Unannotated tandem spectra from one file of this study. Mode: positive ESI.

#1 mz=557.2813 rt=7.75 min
147.0805(1000)
257.0724(282)
377.1661(562)
403.1454(387)
421.1559(920)

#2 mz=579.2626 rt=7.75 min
421.1555(235)
422.1589(66)
423.1620(10)
557.2806(184)
558.2839(66)
559.2867(13)
579.2629(1000)

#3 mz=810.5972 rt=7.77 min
172.9563(41)
226.1802(123)
228.1958(171)
236.1621(76)
244.1907(106)
266.1726(123)
362.3026(72)
393.2196(122)
395.2200(141)
397.2154(49)
408.3081(1000)
409.3113(250)
410.3146(32)
449.3021(224)
450.3054(67)
782.5657(166)
783.5696(92)
808.5819(48)
810.5973(92)

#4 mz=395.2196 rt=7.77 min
69.0699(72)
116.9717(126)
116.9842(70)
131.0001(70)
145.0157(77)
158.9949(101)
173.0106(153)
174.9898(250)
177.0055(107)
185.0105(67)
187.0262(59)
189.0054(225)
203.0213(69)
313.1664(291)
331.1773(1000)
349.1880(767)
354.1932(488)
367.1983(234)
372.2037(366)

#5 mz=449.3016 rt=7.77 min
90.9766(22)
449.3021(1000)

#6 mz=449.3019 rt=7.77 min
90.9767(26)
449.3024(1000)

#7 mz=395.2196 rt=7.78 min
69.0699(108)
116.9717(127)
116.9843(79)
131.0000(69)
145.0157(79)
158.9949(105)
170.9949(62)
173.0107(149)
174.9898(237)
177.0055(101)
185.0105(64)
187.0261(61)
189.0054(236)
203.0210(64)
313.1664(284)
331.1773(1000)
349.1879(790)
354.1933(462)
367.1982(229)
372.2038(351)
395.2202(104)

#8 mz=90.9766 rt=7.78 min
90.9766(1000)

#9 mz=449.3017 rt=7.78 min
90.9766(33)
449.3020(1000)

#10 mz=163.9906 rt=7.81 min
88.0757(35)
101.0710(47)
102.0339(41)
109.0224(70)
110.0201(1000)
111.0202(419)
112.0179(173)
113.9637(66)
138.9954(35)
139.9880(132)
141.9834(52)
144.9822(33)
154.9903(246)
163.9906(47)

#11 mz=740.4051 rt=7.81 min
120.9662(45)
164.0084(63)
221.0423(35)
423.0966(687)
468.1547(137)
599.4919(28)
604.2797(170)
740.4002(1000)

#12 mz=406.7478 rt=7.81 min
86.0964(751)
309.1511(792)
327.1616(926)
337.1823(976)
355.1930(1000)

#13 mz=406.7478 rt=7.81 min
86.0964(780)
309.1507(740)
327.1615(811)
337.1822(962)
355.1926(1000)

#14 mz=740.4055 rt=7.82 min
120.9663(108)
164.0085(134)
423.0969(706)
468.1551(178)
599.4948(60)
604.2800(174)
697.4709(65)
740.4013(1000)

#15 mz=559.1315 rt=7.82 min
559.1318(1000)

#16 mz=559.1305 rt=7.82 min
409.2741(745)
410.2773(179)
559.1305(1000)

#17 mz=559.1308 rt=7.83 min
559.1312(1000)

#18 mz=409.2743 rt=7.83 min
409.2743(1000)

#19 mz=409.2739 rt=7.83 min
81.0184(31)
105.0367(22)
236.1615(15)
237.1650(21)
250.1772(21)
251.1807(29)
409.2737(1000)

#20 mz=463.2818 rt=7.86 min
355.2242(52)
463.2821(1000)

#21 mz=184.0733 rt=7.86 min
86.0964(334)
184.0738(1000)

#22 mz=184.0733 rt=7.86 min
86.0964(375)
184.0737(1000)

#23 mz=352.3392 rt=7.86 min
75.0261(244)
91.0574(305)
93.0367(405)
329.1774(286)
329.3234(1000)
352.3396(781)

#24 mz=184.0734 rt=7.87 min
184.0734(1000)

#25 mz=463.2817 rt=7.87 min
355.2243(50)
463.2821(1000)

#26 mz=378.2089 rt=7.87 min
333.1514(68)
335.1668(203)
337.1825(1000)
353.1774(42)
355.1931(948)
378.2101(182)

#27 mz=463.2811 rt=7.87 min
90.9766(12)
327.2266(43)
355.2238(53)
463.2811(1000)

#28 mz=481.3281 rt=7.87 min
150.0651(27)
355.2224(17)
481.3306(1000)

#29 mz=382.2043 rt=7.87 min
176.9854(148)
187.0061(181)
191.0011(335)
201.0218(119)
205.0167(186)
339.1628(181)
341.1783(1000)
359.1889(342)
382.2057(151)

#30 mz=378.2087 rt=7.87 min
333.1511(74)
335.1666(209)
337.1823(909)
355.1929(1000)
378.2094(159)

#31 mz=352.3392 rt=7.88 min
75.0261(241)
91.0574(295)
93.0366(397)
329.1774(217)
329.3232(1000)
352.3394(734)

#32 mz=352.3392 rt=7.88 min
75.0261(276)
77.0417(209)
91.0574(321)
93.0367(435)
329.3234(1000)
352.3393(726)

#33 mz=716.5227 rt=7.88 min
716.5229(1000)

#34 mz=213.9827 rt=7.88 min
149.9403(1000)

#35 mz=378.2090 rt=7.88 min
333.1510(74)
335.1670(216)
337.1826(1000)
355.1931(896)
378.2102(182)

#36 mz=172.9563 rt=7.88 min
158.9641(315)
172.9563(1000)

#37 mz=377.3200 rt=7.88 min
90.9767(502)
158.9641(49)
172.9563(153)
174.9533(42)
174.9569(50)
265.2526(446)
266.2559(77)
283.2630(761)
284.2664(154)
324.2894(74)
325.2920(77)
327.2268(339)
328.2301(68)
337.2347(83)
346.3314(63)
351.2503(1000)
352.2538(188)
352.3391(607)
353.3422(147)
373.2322(250)
374.2355(49)
377.3200(208)

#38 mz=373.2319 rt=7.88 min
217.0809(605)
231.0965(522)
327.2265(67)
373.2335(1000)

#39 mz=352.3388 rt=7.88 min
59.0313(154)
73.0468(160)
75.0261(251)
77.0417(205)
91.0573(294)
93.0366(408)
105.0729(124)
329.3230(1000)
352.3390(709)

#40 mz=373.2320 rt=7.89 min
217.0811(564)
231.0966(488)
327.2264(66)
373.2333(1000)

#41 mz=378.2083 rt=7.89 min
333.1507(77)
335.1665(200)
337.1821(897)
355.1927(1000)
378.2090(172)

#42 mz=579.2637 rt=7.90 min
399.1485(1000)
443.1383(64)
579.2635(620)

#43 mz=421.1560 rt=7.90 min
421.1560(1000)

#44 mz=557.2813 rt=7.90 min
147.0806(829)
377.1665(267)
403.1459(751)
421.1562(1000)

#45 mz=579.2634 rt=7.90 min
399.1483(1000)
443.1383(62)
579.2634(604)

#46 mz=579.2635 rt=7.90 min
399.1484(1000)
443.1383(65)
579.2634(587)

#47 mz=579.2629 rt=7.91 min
399.1480(1000)
425.1268(38)
443.1379(66)
579.2626(588)

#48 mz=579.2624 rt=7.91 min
421.1554(160)
422.1588(43)
557.2805(292)
558.2838(116)
579.2625(1000)

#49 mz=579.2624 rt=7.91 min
399.1479(1000)
425.1267(35)
443.1378(66)
579.2626(587)

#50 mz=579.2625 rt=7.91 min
399.1479(1000)
425.1269(42)
443.1378(66)
579.2626(623)

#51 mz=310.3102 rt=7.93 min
310.3103(1000)
